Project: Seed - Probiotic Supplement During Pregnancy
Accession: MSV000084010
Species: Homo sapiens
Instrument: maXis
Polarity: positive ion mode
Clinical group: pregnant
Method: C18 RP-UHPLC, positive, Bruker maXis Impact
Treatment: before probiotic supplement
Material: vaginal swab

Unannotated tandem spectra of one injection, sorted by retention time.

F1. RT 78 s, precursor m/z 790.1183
mz,intensity
83.0195,11
109.0598,5
169.0936,100
170.0954,15
644.0098,45
645.0111,8

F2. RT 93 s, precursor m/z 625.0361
mz,intensity
331.9543,1
393.9709,2
413.9778,2
415.9727,1
455.9874,2
475.9940,3
477.9887,5
540.0057,11
541.0095,2
558.0171,3
622.0289,100
623.0325,18

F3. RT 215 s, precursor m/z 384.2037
mz,intensity
227.0578,21
327.0486,22
384.2019,100

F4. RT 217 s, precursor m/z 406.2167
mz,intensity
405.2551,8
406.2156,100

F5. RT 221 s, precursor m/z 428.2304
mz,intensity
428.2302,100
428.7294,34

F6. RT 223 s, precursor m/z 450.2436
mz,intensity
189.0433,2
206.1189,2
233.0739,5
447.2316,3
447.7333,3
450.2432,100

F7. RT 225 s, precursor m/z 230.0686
mz,intensity
77.0378,6
93.0001,3
100.9903,6
105.0325,61
106.0358,5
116.9999,6
145.0154,8
147.9821,14
149.0580,22
160.9897,100
161.9933,11
163.0258,2
165.9926,6
179.0003,56
179.9709,3
197.0102,22
198.0146,2
215.0224,6

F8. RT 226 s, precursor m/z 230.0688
mz,intensity
77.0379,12
95.0493,3
105.0325,76
106.0370,5
117.0001,5
145.0154,9
147.9807,18
149.0594,25
150.0623,3
160.9897,100
161.9896,9
163.0285,4
164.9854,6
165.9924,8
179.0000,54
180.0034,5
197.0104,26
215.0200,7

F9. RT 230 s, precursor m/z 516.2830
mz,intensity
133.0857,2
513.2817,3
513.7749,2
516.2827,100

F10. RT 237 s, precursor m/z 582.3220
mz,intensity
581.3613,4
582.3235,100
582.8214,61

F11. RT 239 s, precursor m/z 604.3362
mz,intensity
337.1094,2
601.3289,3
604.3362,100

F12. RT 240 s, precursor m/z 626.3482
mz,intensity
374.9672,1
394.9689,2
413.9757,1
414.9861,1
456.9920,1
475.9975,2
476.9945,2
477.9938,3
478.9919,2
540.0066,2
541.0076,11
542.0116,2
559.0192,3
560.0161,1
622.0322,5
623.0318,100
624.0335,25
626.3476,30

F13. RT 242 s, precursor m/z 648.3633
mz,intensity
337.1034,19
338.1070,6
648.3643,100

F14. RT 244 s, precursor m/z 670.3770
mz,intensity
249.1421,4
622.0204,6
668.8674,4
670.3756,100

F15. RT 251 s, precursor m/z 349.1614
mz,intensity
139.0694,14
182.1297,13
333.1995,13
349.1614,100

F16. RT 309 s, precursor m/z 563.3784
mz,intensity
337.1005,2
561.3363,6
563.3760,100

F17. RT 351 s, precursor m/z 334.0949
mz,intensity
77.0380,3
105.0323,81
106.0359,6
147.9815,2
149.0584,100
150.0622,9
160.9897,60
161.9933,5
164.9827,1
179.0003,31
180.0033,2
197.0110,14
215.0217,4
249.0420,8
267.0531,5
283.0287,1
285.0626,1
327.0525,3

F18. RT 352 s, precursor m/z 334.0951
mz,intensity
77.0377,5
105.0323,96
106.0356,6
147.9820,3
149.0584,100
150.0620,12
160.9897,69
161.9931,4
164.9827,1
179.0004,37
180.0035,2
187.0053,1
197.0106,15
215.0220,4
249.0421,7
250.0464,1
267.0538,4
327.0536,3

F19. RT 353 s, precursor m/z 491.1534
mz,intensity
105.0323,68
106.0355,6
149.0583,95
150.0621,10
160.9898,26
179.0008,13
197.0110,8
249.0416,15
267.0531,11
327.0530,4
334.0945,100
335.0967,9
353.0700,4
371.0792,24
372.0820,5
389.0899,5
475.1050,64
476.1095,18

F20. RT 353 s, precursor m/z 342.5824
mz,intensity
77.0376,7
105.0324,100
106.0362,9
149.0583,67
150.0627,5
160.9863,5
163.0737,9
176.9975,5
182.9729,7
194.9738,11
196.9527,6
197.0108,4
204.9689,8
208.9523,4
212.9849,6
220.9877,7
239.0005,9
265.0161,9

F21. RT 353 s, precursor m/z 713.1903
mz,intensity
149.0577,7
160.9913,4
178.9994,3
267.0464,3
337.1039,60
338.1066,18
339.2472,6
355.2106,3
361.2347,16
371.0803,10
372.0844,3
373.2264,3
399.0742,100
400.0796,18
401.0790,6
403.0641,3
407.0612,3
417.0843,13

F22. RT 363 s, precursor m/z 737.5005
mz,intensity
644.0078,4
735.4800,3
737.5022,100

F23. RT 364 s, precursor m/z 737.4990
mz,intensity
337.1022,5
644.0027,6
734.3130,4
737.5017,100

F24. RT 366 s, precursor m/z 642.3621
mz,intensity
220.0375,11
247.2370,7
304.0811,5
339.2904,100
340.2926,17
639.6238,13
640.3774,7

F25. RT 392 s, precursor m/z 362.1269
mz,intensity
77.0377,3
91.0552,1
105.0322,100
106.0353,10
160.9896,32
161.9934,3
163.0741,45
164.0789,5
179.0017,16
197.0121,8
215.0210,2
219.0323,1
243.0975,12
277.0737,1
283.0246,2
301.0380,1
323.0593,2
341.0735,2

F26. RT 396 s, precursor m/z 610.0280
mz,intensity
89.0594,3
102.0681,1
121.0621,1
133.0856,2
144.0768,3
163.0753,2
177.1124,2
247.2035,2
262.1259,1
267.1550,1
365.1411,2
399.1064,1
407.2009,2
451.2297,2
595.3474,2
608.0228,10
608.3549,11
610.0258,100

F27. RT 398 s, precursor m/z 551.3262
mz,intensity
89.0586,4
121.0638,1
133.0853,6
165.0901,1
177.1121,2
199.0935,1
247.2078,3
271.1505,1
287.1494,1
331.1728,1
375.1999,1
407.2032,2
451.2265,3
495.2575,1
507.2787,1
549.3207,11
549.6534,8
551.3241,100

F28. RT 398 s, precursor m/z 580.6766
mz,intensity
89.0581,3
177.1089,2
227.1254,2
247.2063,2
303.1147,1
451.2374,2
495.2607,3
507.2803,2
536.6473,4
536.9835,6
537.3152,1
551.3289,2
551.6607,1
578.3687,10
578.6700,7
578.8645,3
579.0047,6
580.6746,100

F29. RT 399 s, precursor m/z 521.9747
mz,intensity
89.0603,4
121.0644,3
124.0816,2
133.0855,4
177.1132,2
199.0942,1
233.0723,2
271.1528,1
277.0956,1
287.1500,3
407.2042,2
451.2370,2
495.2610,2
507.2835,1
507.7791,2
519.9681,17
520.3015,13
521.9724,100

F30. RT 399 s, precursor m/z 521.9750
mz,intensity
89.0596,5
121.0664,2
133.0854,4
189.0451,2
233.0724,4
247.2102,2
271.1546,5
277.1002,2
287.1490,4
339.2920,2
375.2005,3
407.2049,3
419.2287,3
451.2299,3
463.2595,3
519.9663,17
520.3021,21
521.9736,100
